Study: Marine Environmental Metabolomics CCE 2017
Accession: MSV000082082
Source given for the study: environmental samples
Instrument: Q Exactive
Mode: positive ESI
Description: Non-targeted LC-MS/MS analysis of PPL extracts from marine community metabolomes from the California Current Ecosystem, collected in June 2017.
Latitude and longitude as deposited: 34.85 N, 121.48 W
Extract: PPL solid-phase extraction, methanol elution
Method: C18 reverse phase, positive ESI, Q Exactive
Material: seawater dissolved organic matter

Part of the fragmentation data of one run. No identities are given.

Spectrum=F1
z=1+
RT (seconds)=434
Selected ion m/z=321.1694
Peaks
321.1691|1.00
303.1586|0.57
285.1485|0.32
275.1644|0.45
261.1483|0.36
257.1538|0.42
243.1385|0.43
215.1432|0.27
215.1070|0.33
201.1278|0.28
187.1117|0.27
173.0966|0.36
171.1166|0.29
159.1170|0.31

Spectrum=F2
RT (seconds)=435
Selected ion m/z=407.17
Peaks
407.1684|1.00
389.2028|0.15
389.1526|0.16
375.1432|0.15
343.1895|0.13
329.1379|0.13
301.1431|0.10
287.1283|0.10
283.1331|0.11
269.1526|0.11
269.1177|0.14
255.1376|0.13
241.1229|0.10
227.1079|0.11

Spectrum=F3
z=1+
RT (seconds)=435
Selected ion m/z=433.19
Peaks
433.1905|1.00
415.1680|0.12
401.1598|0.12
387.1815|0.07
355.1547|0.09
327.1590|0.08
295.1326|0.07
267.1381|0.07
197.1319|0.07
171.1171|0.07
161.0963|0.07
159.1169|0.07
145.1015|0.08
107.0857|0.07

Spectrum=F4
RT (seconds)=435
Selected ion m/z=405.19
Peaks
405.1909|1.00
387.1798|0.28
373.1695|0.16
359.1859|0.17
341.1756|0.18
327.1586|0.23
313.1435|0.15
299.1638|0.17
295.1688|0.13
271.1328|0.13
253.1218|0.14
171.1171|0.13
157.1015|0.17
133.1012|0.14

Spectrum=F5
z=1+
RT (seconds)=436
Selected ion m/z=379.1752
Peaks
379.1747|1.00
361.1648|0.35
347.1487|0.25
343.1540|0.22
329.1382|0.21
319.1542|0.23
315.1590|0.28
301.1431|0.33
287.1283|0.21
283.1324|0.21
273.1490|0.23
259.1320|0.22
255.1383|0.27
241.1223|0.26

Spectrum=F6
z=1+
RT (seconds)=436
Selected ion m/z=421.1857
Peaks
421.1846|1.00
403.1717|0.16
389.1612|0.13
361.1650|0.11
343.1551|0.15
325.1434|0.11
315.1583|0.11
297.1477|0.11
283.1324|0.11
269.1528|0.11
159.0802|0.10
119.0858|0.10
109.0651|0.10
95.0492|0.10

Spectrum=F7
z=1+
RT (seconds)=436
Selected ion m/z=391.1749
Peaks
391.1742|1.00
373.1639|0.15
359.1495|0.12
345.1699|0.11
331.1548|0.11
327.1589|0.13
313.1430|0.14
295.1330|0.09
285.1485|0.09
267.1378|0.11
253.1232|0.10
197.1328|0.09
183.1169|0.09
149.0236|0.81

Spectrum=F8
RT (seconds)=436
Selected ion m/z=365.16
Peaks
365.1583|1.00
347.1866|0.28
347.1488|0.22
329.1746|0.25
305.1380|0.23
301.1797|0.21
287.1640|0.22
287.1277|0.26
259.1328|0.21
241.1228|0.25
227.1072|0.19
217.1219|0.21
171.1169|0.22
157.1015|0.22

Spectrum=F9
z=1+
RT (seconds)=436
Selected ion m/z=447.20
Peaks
429.1895|0.75
411.1799|0.58
401.1998|1.00
383.1856|0.83
369.1711|0.69
351.1583|0.61
323.1638|0.69
309.1479|0.60
173.0966|0.67
157.1011|0.59
135.0806|0.66
123.0805|0.70
109.0649|0.65
107.0857|0.58

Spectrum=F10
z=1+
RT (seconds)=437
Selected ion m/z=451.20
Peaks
433.1830|0.93
419.1725|0.79
401.1593|0.63
373.1634|1.00
355.1547|0.93
341.1396|0.72
327.1587|0.85
267.1378|0.76
225.1275|0.74
215.1074|0.73
173.0964|0.65
161.0964|0.71
123.0805|0.68
107.0855|0.80

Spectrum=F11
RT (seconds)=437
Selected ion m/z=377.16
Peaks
377.1577|1.00
359.1859|0.19
359.1480|0.13
345.1320|0.11
341.1756|0.12
331.1537|0.13
317.1389|0.13
313.1800|0.12
313.1431|0.10
299.1634|0.10
299.1277|0.11
271.1673|0.12
229.1225|0.10
171.1169|0.11

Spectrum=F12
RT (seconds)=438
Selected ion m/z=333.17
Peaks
333.1694|1.00
315.1956|0.15
315.1588|0.36
297.1480|0.18
287.1638|0.35
273.1484|0.22
269.1534|0.34
255.1389|0.18
241.1587|0.15
227.1434|0.16
227.1070|0.16
217.0866|0.15
213.1278|0.16
171.1169|0.15

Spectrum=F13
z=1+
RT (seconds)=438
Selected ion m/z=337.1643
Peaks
337.1632|1.00
319.1545|0.49
301.1428|0.28
291.1585|0.38
273.1486|0.44
259.1334|0.48
245.1542|0.35
231.1381|0.35
217.1225|0.33
199.1123|0.27
171.1174|0.30
159.1171|0.29
157.1012|0.28
145.1012|0.28

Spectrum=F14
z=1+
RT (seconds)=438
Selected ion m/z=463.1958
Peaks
447.3461|0.65
445.1801|1.00
431.1709|0.64
385.1648|0.70
367.1554|0.57
283.1325|0.60
227.1072|0.77
157.1014|0.56
147.0804|0.54
135.0807|0.74
131.0853|0.64
121.1013|0.56
109.0650|0.60
107.0855|0.64

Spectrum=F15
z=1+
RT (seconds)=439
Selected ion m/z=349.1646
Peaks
349.1634|1.00
331.1907|0.25
331.1537|0.41
317.1386|0.23
303.1587|0.32
289.1434|0.25
285.1482|0.33
271.1328|0.29
257.1535|0.21
243.1380|0.28
229.1223|0.26
225.1279|0.20
211.1124|0.21
197.1328|0.20

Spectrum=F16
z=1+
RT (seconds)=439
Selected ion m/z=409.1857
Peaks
391.1743|1.00
377.1602|0.72
359.1485|0.65
345.1702|0.54
331.1540|0.81
317.1386|0.53
313.1432|0.90
303.1585|0.52
299.1277|0.58
285.1485|0.76
271.1326|0.71
229.1227|0.54
225.1286|0.54
171.1168|0.59

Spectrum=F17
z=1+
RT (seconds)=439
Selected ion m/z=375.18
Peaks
375.1797|1.00
357.2074|0.13
357.1699|0.29
329.1744|0.19
311.1642|0.12
297.1481|0.18
283.1684|0.12
269.1537|0.21
251.1424|0.11
237.1288|0.11
209.1339|0.11
195.1169|0.10
169.1013|0.11
145.1014|0.13

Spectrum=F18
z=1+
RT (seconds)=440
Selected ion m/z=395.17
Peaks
395.1680|1.00
377.1587|0.25
363.1458|0.22
335.1490|0.19
317.1378|0.28
303.1222|0.17
285.1118|0.19
271.1326|0.23
257.1167|0.20
243.1388|0.18
229.1229|0.22
217.1223|0.17
215.1064|0.23
157.1014|0.17

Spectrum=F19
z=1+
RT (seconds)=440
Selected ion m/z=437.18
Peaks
437.1814|1.00
419.1724|0.12
405.1540|0.14
401.1986|0.10
377.1613|0.10
359.1463|0.12
299.1284|0.11
285.1494|0.10
271.1341|0.11
253.1236|0.14
211.1127|0.10
121.0650|0.10
109.0649|0.12
95.0493|0.10

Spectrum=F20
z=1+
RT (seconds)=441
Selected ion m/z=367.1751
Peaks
367.1744|1.00
349.1649|0.40
335.1490|0.33
317.1387|0.33
307.1539|0.33
303.1585|0.31
289.1436|0.44
271.1333|0.34
257.1164|0.29
243.1379|0.43
229.1223|0.42
215.1068|0.34
187.1116|0.29
173.0958|0.30

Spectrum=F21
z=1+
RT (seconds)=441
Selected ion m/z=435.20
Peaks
417.1889|1.00
403.1823|0.65
399.1772|0.72
389.1967|0.55
371.1853|0.59
357.1704|0.85
339.1599|0.70
311.1633|0.55
297.1478|0.69
269.1526|0.57
225.1280|0.58
121.0650|0.57
119.0857|0.61
109.0648|0.62

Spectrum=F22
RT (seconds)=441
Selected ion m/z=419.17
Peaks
419.1696|1.00
401.2016|0.15
383.1866|0.10
355.1908|0.12
341.1756|0.12
323.1637|0.13
313.1797|0.10
295.1686|0.11
237.0027|0.15
177.0911|0.10
135.0806|0.14
119.0852|0.12
105.0699|0.10
95.0856|0.10

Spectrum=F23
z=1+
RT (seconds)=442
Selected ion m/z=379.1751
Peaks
379.1745|1.00
361.1645|0.32
347.1498|0.24
333.1700|0.25
319.1541|0.24
315.1591|0.23
301.1432|0.34
273.1485|0.18
255.1378|0.23
241.1228|0.22
215.1069|0.19
213.1276|0.21
173.0961|0.20
157.1014|0.19

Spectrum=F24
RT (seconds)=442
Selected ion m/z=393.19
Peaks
393.1915|1.00
375.1809|0.43
361.1663|0.25
357.1693|0.28
347.1856|0.26
343.1551|0.29
333.1666|0.27
329.1747|0.35
315.1591|0.43
297.1483|0.33
287.1648|0.28
273.1481|0.27
269.1533|0.30
255.1380|0.31

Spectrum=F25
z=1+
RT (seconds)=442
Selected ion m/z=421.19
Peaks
421.1849|1.00
403.1681|0.21
389.1641|0.15
375.1770|0.17
361.1651|0.15
343.1544|0.17
315.1581|0.14
311.1644|0.13
297.1488|0.13
255.1375|0.16
241.1229|0.12
239.0005|0.18
209.1320|0.13
157.1016|0.12

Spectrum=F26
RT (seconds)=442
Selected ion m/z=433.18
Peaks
415.2137|0.70
415.1676|1.00
401.1630|0.79
369.2082|0.53
355.1540|0.76
337.1430|0.64
309.1479|0.65
267.1375|0.55
253.1227|0.61
173.0962|0.58
157.1017|0.55
109.0650|0.65
107.0858|0.62
95.0492|0.68

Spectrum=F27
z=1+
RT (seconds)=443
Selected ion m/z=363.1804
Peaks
363.1805|1.00
345.1706|0.61
331.1540|0.26
327.1592|0.33
317.1749|0.42
303.1589|0.26
299.1640|0.46
285.1484|0.37
271.1672|0.28
267.1382|0.27
257.1540|0.34
243.1380|0.24
239.1439|0.22
225.1279|0.26

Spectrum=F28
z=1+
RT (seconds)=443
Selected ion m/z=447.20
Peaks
429.1911|1.00
415.1357|0.81
211.1119|0.76
209.1331|0.67
199.1121|0.72
159.0807|0.78
157.1012|0.83
145.1012|0.73
119.0858|0.87
109.0650|0.80
107.0856|0.86
95.0857|0.90
95.0491|0.67
93.0698|0.71

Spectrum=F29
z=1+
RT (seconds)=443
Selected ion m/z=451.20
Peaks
451.2043|1.00
447.3474|0.16
419.1749|0.18
391.1767|0.15
387.1811|0.14
373.1649|0.22
341.1386|0.18
327.1588|0.17
313.1425|0.17
201.0912|0.18
159.0807|0.14
135.0805|0.16
121.1014|0.16
109.0652|0.15

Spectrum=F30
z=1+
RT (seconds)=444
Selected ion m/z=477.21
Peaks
477.2155|1.00
459.1962|0.19
447.3477|0.17
399.1797|0.20
381.1694|0.18
353.1763|0.16
203.1065|0.17
173.0964|0.16
161.0965|0.22
145.1015|0.16
133.1013|0.17
109.0649|0.19
107.0855|0.21
95.0492|0.16
